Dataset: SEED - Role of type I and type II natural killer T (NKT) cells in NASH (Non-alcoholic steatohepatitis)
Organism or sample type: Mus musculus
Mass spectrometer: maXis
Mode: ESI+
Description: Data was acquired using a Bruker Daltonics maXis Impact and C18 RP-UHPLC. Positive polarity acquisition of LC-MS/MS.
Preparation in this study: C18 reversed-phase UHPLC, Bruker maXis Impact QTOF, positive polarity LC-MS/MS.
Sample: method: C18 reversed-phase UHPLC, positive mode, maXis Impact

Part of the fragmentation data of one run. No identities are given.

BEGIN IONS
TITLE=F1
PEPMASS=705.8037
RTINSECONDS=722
705.8008 999
87.0437 226
203.1260 77
261.1649 70
687.4839 63
417.2434 43
81.0296 42
341.1964 42
359.1966 40
687.1423 39
685.4528 38
END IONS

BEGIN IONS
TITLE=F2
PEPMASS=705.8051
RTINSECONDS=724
705.8043 999
87.0432 164
203.1292 49
394.2450 47
690.1414 44
533.3224 39
261.1707 37
690.4672 36
359.2051 35
687.4728 35
680.4653 32
481.3096 30
686.7939 30
505.3409 30
END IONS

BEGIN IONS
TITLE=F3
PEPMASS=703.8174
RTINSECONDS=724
87.0441 999
690.4666 387
226.9531 327
117.0899 196
186.1241 190
417.2398 189
385.7480 166
341.1870 161
690.1509 159
203.1304 155
510.3278 151
261.1738 148
END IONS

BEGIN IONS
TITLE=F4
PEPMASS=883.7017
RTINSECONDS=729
883.7009 999
599.4675 97
600.4672 39
880.2682 31
226.9507 22
879.9279 19
569.4505 18
216.9191 18
881.7304 18
880.5724 17
881.5819 16
END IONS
